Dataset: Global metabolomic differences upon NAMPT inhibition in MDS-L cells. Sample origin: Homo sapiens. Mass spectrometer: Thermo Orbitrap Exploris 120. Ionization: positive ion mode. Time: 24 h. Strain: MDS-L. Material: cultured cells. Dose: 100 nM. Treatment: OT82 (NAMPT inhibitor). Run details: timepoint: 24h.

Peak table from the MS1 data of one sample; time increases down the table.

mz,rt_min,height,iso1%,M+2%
87.004,1.33,2.7e5,-,-
186.993,1.33,1.2e5,-,-
273.891,1.33,6.9e4,-,-
486.813,1.33,4.6e4,-,-
301.888,1.33,3.3e4,-,-
83.038,1.33,8.7e4,-,-
183.988,1.33,2.9e4,-,-
79.520,1.33,2.8e4,-,-
484.828,1.33,2.7e4,-,-
148.019,1.34,5.8e4,-,-
113.060,1.34,4.1e4,-,-
160.966,1.34,3.1e4,-,-
361.222,1.34,1.9e5,-,-
112.528,1.34,1.4e5,-,-
161.970,1.34,8.0e4,-,-
101.012,1.34,6.8e4,-,-
217.003,1.34,5.4e4,-,-
276.897,1.34,3.6e4,-,-
254.378,1.34,3.0e4,-,-
100.014,1.34,2.0e5,-,-
143.959,1.34,7.7e4,-,-
122.019,1.34,2.8e4,-,-
501.807,1.34,2.5e4,-,-
154.967,1.35,6.9e4,-,-
163.060,1.35,4.3e4,-,-
172.996,1.35,3.3e4,-,-
146.982,1.35,3.2e4,-,-
110.522,1.35,8.7e4,-,-
151.035,1.35,7.9e4,-,-
99.011,1.35,5.1e4,-,-
92.522,1.35,4.8e4,-,-
162.076,1.35,2.6e4,-,-
174.977,1.36,5.5e4,-,-
101.060,1.36,4.8e4,-,-
264.381,1.36,3.3e4,-,-
101.096,1.36,1.9e5,-,-
226.954,1.36,5.4e4,-,-
73.065,1.36,5.0e4,-,-
259.402,1.36,4.6e4,-,-
85.029,1.36,4.0e4,-,-
155.975,1.36,3.1e4,-,-
159.969,1.37,2.9e5,-,-
97.515,1.37,2.6e5,-,-
297.082,1.37,1.5e5,-,-
110.522,1.37,8.5e4,-,-
83.086,1.37,6.8e4,-,-
128.951,1.37,5.5e4,-,-
298.082,1.37,3.4e4,-,-
200.972,1.37,2.6e5,-,-
266.884,1.37,8.8e4,-,-
101.012,1.37,8.4e4,-,-
96.961,1.37,6.3e4,-,-
270.887,1.37,3.8e4,-,-
158.003,1.38,3.6e5,-,-
99.531,1.38,3.3e5,-,-
167.055,1.38,3.9e4,-,-
183.988,1.38,3.3e4,-,-
105.016,1.38,3.2e4,-,-
100.033,1.38,2.7e4,-,-
140.070,1.38,2.7e4,-,-
199.988,1.39,4.4e5,6,-
236.939,1.39,1.9e5,-,-
292.376,1.39,1.3e5,-,-
344.215,1.39,8.2e4,-,-
163.940,1.39,5.0e4,-,-
293.855,1.39,4.0e4,-,-
177.975,1.39,3.5e4,-,-
128.971,1.39,3.3e4,-,-
187.957,1.39,3.3e4,-,-
253.216,1.39,3.0e4,-,-
204.967,1.39,1.5e5,-,-
255.376,1.39,9.7e4,-,-
117.935,1.39,4.2e4,-,-
169.998,1.39,4.2e4,-,-
146.982,1.39,3.7e4,-,-
261.891,1.39,3.4e4,-,-
270.910,1.39,2.7e4,-,-
275.889,1.39,1.4e5,-,-
112.520,1.39,6.3e4,-,-
87.044,1.39,4.2e4,-,-
116.524,1.39,3.3e4,-,-
111.044,1.39,3.2e4,-,-
99.014,1.40,3.1e5,-,-
159.965,1.40,1.3e5,-,-
208.944,1.40,5.2e4,-,-
139.963,1.40,4.3e4,-,-
291.378,1.40,4.2e4,-,-
172.996,1.40,3.6e4,-,-
252.886,1.40,3.3e4,-,-
135.945,1.40,3.5e4,-,-
201.008,1.40,3.3e4,-,-
177.972,1.40,2.8e4,-,-
88.004,1.41,6.5e4,-,-
106.086,1.41,5.6e4,-,-
183.988,1.41,3.9e4,-,-
181.996,1.41,3.0e4,-,-
173.081,1.41,3.0e4,-,-
70.013,1.41,4.4e5,-,-
86.506,1.41,3.3e4,-,-
146.982,1.41,3.0e4,-,-
111.969,1.42,5.5e4,-,-
145.954,1.42,3.1e4,-,-
107.518,1.42,2.6e4,-,-
110.522,1.42,8.9e4,-,-
151.075,1.42,2.6e4,-,-
176.013,1.43,9.3e4,-,-
120.024,1.43,7.2e4,-,-
189.008,1.43,3.2e4,-,-
120.081,1.44,2.1e5,9,-
129.055,1.44,6.9e4,-,-
114.027,1.44,3.0e4,-,-
167.090,1.44,1.6e5,-,-
120.089,1.44,6.8e4,-,-
99.044,1.45,8.4e4,-,-
170.096,1.45,1.9e5,-,-
110.522,1.46,7.5e4,-,-
371.101,1.46,3.8e4,-,-
200.991,1.46,2.7e4,-,-
173.080,1.46,2.7e4,-,-
265.886,1.46,2.8e4,-,-
115.050,1.47,2.8e4,-,-
89.002,1.47,2.6e4,-,-
90.009,1.47,1.2e5,-,-
135.081,1.47,5.1e4,-,-
97.992,1.47,2.7e4,-,-
162.998,1.48,7.5e4,-,-
128.019,1.48,4.0e4,-,-
146.982,1.48,2.9e4,-,-
578.926,1.48,2.6e4,-,-
150.014,1.49,7.1e4,-,-
91.054,1.49,3.0e4,-,-
84.081,1.49,1.1e5,-,-
198.001,1.49,3.8e4,-,-
445.120,1.50,5.8e4,-,-
120.526,1.50,5.2e4,-,-
140.962,1.50,4.4e4,-,-
170.488,1.50,2.7e4,-,-
256.264,1.50,2.6e4,-,-
173.080,1.50,2.6e4,-,-
91.028,1.50,1.4e5,-,-
207.985,1.51,4.6e4,-,-
99.034,1.51,4.5e4,-,-
101.012,1.51,6.5e4,-,-
83.039,1.51,4.7e4,-,-
330.163,1.52,9.2e4,-,-
122.068,1.52,4.1e4,-,-
71.029,1.54,6.8e4,-,-
362.226,1.54,4.9e4,-,-
283.263,1.55,5.6e4,-,-
102.092,1.55,5.3e4,-,-
606.921,1.56,7.0e4,-,-
101.012,1.56,5.2e4,-,-
90.009,1.56,1.1e5,-,-
111.044,1.56,3.8e4,-,-
183.988,1.56,2.9e4,-,-
172.996,1.57,2.7e4,-,-
120.027,1.57,3.8e4,-,-
146.982,1.58,2.6e4,-,-
110.522,1.58,7.7e4,-,-
101.012,1.58,6.5e4,-,-
184.485,1.58,3.5e4,-,-
173.081,1.58,3.1e4,-,-
299.258,1.59,3.0e4,-,-
441.189,1.61,3.9e4,-,-
110.522,1.61,7.1e4,-,-
114.526,1.63,3.8e4,-,-
139.982,1.63,6.1e4,-,-
159.065,1.64,3.1e4,-,-
101.012,1.64,5.9e4,-,-
133.905,1.64,4.8e4,-,-
178.086,1.64,4.1e4,-,-
117.055,1.65,8.9e4,-,-
103.039,1.65,1.5e5,-,-
115.039,1.65,1.1e5,-,-
126.055,1.66,1.4e5,-,-
163.965,1.66,3.6e4,-,-
158.081,1.67,5.3e4,-,-
183.988,1.67,3.4e4,-,-
269.138,1.68,9.6e4,-,-
139.050,1.69,2.7e4,-,-
120.027,1.70,3.0e4,-,-
194.118,1.70,3.8e5,8,-
303.884,1.70,2.3e5,-,-
143.034,1.70,1.2e5,-,-
224.988,1.70,3.8e4,-,-
112.039,1.70,2.9e4,-,-
172.006,1.70,2.6e4,-,-
96.045,1.70,3.4e4,-,-
76.039,1.71,7.8e4,-,-
255.232,1.71,5.3e4,-,-
247.167,1.72,4.5e5,12,-
220.118,1.72,4.3e5,13,-
242.100,1.72,9.0e4,-,-
118.050,1.72,6.0e4,-,-
116.524,1.72,2.8e4,-,-
173.078,1.72,2.3e5,-,-
112.520,1.72,8.9e4,-,-
129.055,1.72,7.9e4,-,-
312.132,1.72,7.8e4,-,-
178.123,1.72,7.7e4,-,-
384.115,1.72,5.9e4,-,-
124.087,1.72,3.4e4,-,-
114.066,1.72,2.7e4,-,-
306.892,1.72,2.5e4,-,-
316.804,1.73,1.1e5,-,-
208.133,1.73,5.7e4,-,-
365.194,1.73,5.2e4,-,-
151.096,1.73,4.0e4,-,-
162.076,1.73,2.6e4,-,-
243.183,1.73,1.2e5,-,-
184.058,1.73,6.6e4,-,-
100.112,1.73,5.0e4,-,-
269.211,1.73,4.3e4,-,-
149.956,1.74,2.9e5,-,-
80.050,1.74,1.2e5,-,-
230.140,1.74,7.2e4,-,-
256.850,1.74,1.4e5,-,-
263.935,1.74,1.4e5,-,-
124.039,1.74,1.2e5,-,-
302.196,1.74,1.1e5,-,-
143.070,1.74,2.8e4,-,-
621.444,1.75,3.8e5,-,-
621.570,1.75,3.1e5,-,-
710.508,1.75,2.6e5,-,-
263.684,1.75,2.1e5,-,-
712.793,1.75,1.7e5,-,-
621.068,1.75,1.6e5,-,-
267.784,1.75,1.3e5,-,-
166.086,1.75,9.0e4,-,-
334.479,1.75,8.3e4,-,-
210.112,1.75,5.0e4,-,-
831.090,1.75,4.3e5,-,-
830.589,1.75,4.1e5,141,-
712.650,1.75,3.6e5,-,-
623.443,1.75,3.3e5,-,-
232.154,1.75,3.1e5,-,-
623.319,1.75,2.9e5,-,-
623.569,1.75,2.6e5,-,-
705.941,1.75,2.5e5,-,-
195.123,1.75,2.2e5,-,-
623.193,1.75,2.1e5,90,-
711.933,1.75,2.0e5,49,-
922.923,1.75,1.9e5,-,-
830.422,1.75,1.8e5,75,-
857.001,1.75,1.5e5,-,-
857.145,1.75,1.4e5,-,-
617.948,1.75,1.1e5,-,-
619.948,1.75,1.0e5,-,-
192.138,1.75,7.7e4,-,-
324.621,1.75,7.3e4,-,-
334.730,1.75,7.3e4,-,-
222.113,1.75,5.9e4,-,-
708.082,1.75,4.0e4,-,-
160.097,1.75,3.2e4,-,-
314.092,1.75,2.3e5,-,-
708.511,1.75,1.8e5,-,-
708.655,1.75,1.7e5,-,-
708.225,1.75,1.6e5,-,-
708.368,1.75,1.5e5,-,-
826.262,1.75,1.4e5,-,-
299.695,1.75,1.3e5,-,-
708.798,1.75,1.3e5,-,-
112.520,1.75,9.9e4,-,-
826.095,1.75,7.5e4,180,-
112.967,1.75,6.1e4,-,-
299.946,1.75,6.1e4,-,-
304.865,1.75,5.1e4,-,-
146.081,1.75,4.1e4,-,-
135.970,1.75,3.2e4,-,-
290.591,1.76,2.2e5,-,-
110.522,1.76,1.4e5,-,-
347.628,1.76,9.9e4,-,-
292.443,1.76,3.1e5,-,-
256.175,1.76,2.2e5,-,-
363.237,1.76,1.7e5,-,-
290.791,1.76,1.7e5,-,-
362.987,1.76,1.7e5,-,-
176.074,1.76,1.6e5,-,-
347.226,1.76,1.5e5,-,-
146.118,1.76,1.3e5,-,-
389.255,1.76,1.3e5,68,-
347.427,1.76,1.3e5,-,-
109.023,1.76,1.0e5,-,-
290.992,1.76,9.6e4,-,-
284.207,1.76,8.3e4,-,-
227.983,1.76,6.7e4,-,-
583.378,1.76,4.9e4,-,-
186.076,1.76,3.7e4,-,-
141.983,1.76,3.1e4,-,-
275.110,1.77,1.3e5,-,-
157.989,1.77,8.7e4,-,-
141.091,1.77,2.9e4,-,-
328.203,1.77,1.5e5,-,-
313.397,1.77,1.2e5,-,-
195.993,1.77,1.1e5,-,-
328.454,1.77,1.1e5,-,-
158.986,1.77,1.0e5,-,-
273.097,1.77,9.3e4,-,-
133.975,1.77,6.7e4,-,-
224.128,1.77,6.1e4,-,-
147.031,1.77,5.2e4,-,-
490.817,1.77,4.8e4,-,-
102.536,1.77,4.4e4,-,-
154.990,1.78,4.6e5,-,-
156.991,1.78,2.5e5,-,-
320.700,1.78,2.4e5,-,-
157.084,1.78,2.1e5,-,-
320.951,1.78,2.0e5,-,-
99.081,1.78,1.9e5,-,-
112.520,1.78,1.4e5,-,-
426.218,1.78,1.3e5,-,-
117.960,1.78,1.3e5,-,-
139.988,1.78,8.9e4,-,-
115.076,1.78,7.8e4,-,-
213.076,1.78,6.4e4,-,-
135.102,1.78,5.0e4,-,-
169.086,1.78,5.0e4,-,-
342.875,1.78,1.7e5,-,-
225.110,1.78,1.1e5,-,-
158.096,1.78,9.6e4,-,-
175.977,1.78,6.1e4,-,-
349.183,1.79,2.6e5,-,-
327.201,1.79,2.1e5,-,-
227.089,1.79,1.8e5,-,-
246.170,1.79,1.4e5,-,-
952.746,1.79,4.4e5,-,-
952.522,1.79,4.3e5,-,-
715.061,1.79,3.8e5,-,-
857.069,1.79,2.5e5,-,-
659.594,1.79,3.4e5,-,-
952.299,1.79,3.0e5,-,-
393.210,1.79,2.7e5,-,-
714.393,1.79,2.4e5,-,-
952.968,1.79,2.0e5,-,-
108.518,1.79,1.6e5,-,-
781.065,1.79,1.4e5,-,-
838.072,1.79,1.4e5,-,-
932.941,1.80,3.7e5,-,-
357.215,1.80,2.1e5,-,-
933.058,1.80,4.1e5,-,-
932.822,1.80,2.5e5,-,-
829.845,1.81,3.5e5,-,-
774.590,1.82,3.0e5,-,-
215.125,1.83,4.0e5,-,-
830.313,1.83,3.2e5,-,-
114.092,1.83,3.1e5,-,-
89.008,1.84,3.3e5,-,-
99.014,1.84,2.9e5,-,-
199.988,1.84,2.5e5,-,-
176.972,1.84,1.8e5,-,-
218.211,1.84,3.1e5,-,-
94.045,1.85,3.1e5,-,-
110.522,1.85,3.0e5,-,-
73.065,1.85,2.5e5,-,-
100.076,1.85,4.2e5,-,-
100.014,1.85,2.5e5,-,-
194.081,1.85,2.3e5,-,-
169.086,1.85,1.6e5,-,-
283.115,1.85,1.5e5,-,-
240.181,1.86,4.4e5,-,-
257.168,1.86,1.6e5,-,-
98.984,1.86,1.4e5,-,-
112.967,1.86,1.3e5,-,-
110.522,1.86,3.4e5,-,-
321.131,1.86,2.1e5,-,-
91.006,1.86,1.3e5,-,-
117.960,1.87,3.1e5,-,-
209.115,1.87,1.9e5,-,-
325.126,1.87,1.8e5,-,-
79.021,1.87,1.3e5,-,-
313.162,1.87,1.3e5,-,-
273.097,1.87,1.1e5,-,-
101.011,1.87,9.2e4,-,-
235.094,1.87,9.1e4,-,-
355.064,1.87,3.7e5,-,-
112.519,1.87,3.4e5,-,-
194.115,1.87,3.1e5,-,-
426.218,1.87,2.8e5,-,-
172.133,1.87,2.1e5,-,-
120.026,1.87,1.6e5,-,-
132.102,1.87,1.3e5,-,-
441.246,1.87,1.2e5,-,-
155.107,1.87,9.3e4,-,-
108.518,1.88,2.3e5,-,-
375.099,1.88,2.2e5,-,-
101.509,1.88,1.9e5,-,-
341.157,1.88,9.8e4,-,-
297.131,1.88,9.3e4,-,-
185.983,1.88,7.0e4,-,-
251.185,1.89,1.9e5,-,-
265.105,1.89,1.8e5,-,-
311.146,1.89,1.5e5,-,-
213.112,1.89,9.5e4,-,-
243.123,1.89,9.1e4,-,-
259.154,1.89,8.8e4,-,-
260.149,1.89,8.3e4,-,-
175.090,1.89,7.7e4,-,-
140.068,1.89,1.5e5,-,-
133.975,1.89,1.4e5,-,-
161.970,1.89,7.8e4,-,-
